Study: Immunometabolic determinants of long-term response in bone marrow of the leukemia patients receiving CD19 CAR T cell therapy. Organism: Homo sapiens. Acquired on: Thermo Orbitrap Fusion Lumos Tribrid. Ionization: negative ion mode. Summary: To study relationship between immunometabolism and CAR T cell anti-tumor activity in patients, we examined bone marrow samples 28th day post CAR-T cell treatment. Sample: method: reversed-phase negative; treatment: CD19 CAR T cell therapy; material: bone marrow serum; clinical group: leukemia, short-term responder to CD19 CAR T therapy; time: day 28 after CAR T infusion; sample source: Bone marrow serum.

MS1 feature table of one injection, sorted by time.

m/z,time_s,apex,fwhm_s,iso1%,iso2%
768.5544,600,6.8e5,78,-,-
880.6054,600,3.6e5,67,-,-
788.5447,600,3.1e5,24,-,-
606.3036,600,2.6e5,4,-,-
595.0408,600,2.3e5,3,-,-
297.2437,601,7.8e5,3,-,-
548.9988,601,2.6e5,5,-,-
816.5320,602,3.8e5,48,-,-
778.5571,602,3.2e5,37,-,-
776.5454,603,1.3e6,72,-,-
748.5696,603,1.0e6,63,-,-
766.5397,603,1.0e6,63,-,-
743.5434,603,8.2e5,85,72,-
976.4976,603,4.1e5,54,-,-
769.5581,603,3.7e5,45,-,-
329.9017,603,2.4e5,4,-,-
649.0316,603,2.2e5,4,-,-
116.9957,603,2.2e5,7,-,-
251.0958,603,2.7e5,7,-,-
639.0284,603,2.5e5,16,-,-
481.3538,604,3.7e5,4,-,-
260.9162,604,3.3e5,17,-,-
325.2386,604,2.2e5,5,-,-
557.0050,604,2.5e5,5,-,-
806.5823,605,8.2e5,87,-,-
261.9140,605,4.7e5,100,-,-
571.0020,605,2.4e5,8,-,-
186.9988,606,2.4e5,12,-,-
285.1260,607,5.0e5,14,-,-
566.3394,607,4.2e5,3,-,-
505.3133,607,3.8e5,3,-,-
810.5659,607,3.8e5,33,-,-
458.9897,607,2.4e5,4,-,-
441.0366,607,2.1e5,4,-,-
593.0244,607,2.1e5,5,-,-
319.2644,608,3.9e5,2,-,-
178.2950,608,6.6e5,13,-,-
303.2331,608,2.7e5,3,-,-
656.3192,609,1.1e6,4,41,-
737.2616,609,1.1e6,4,62,-
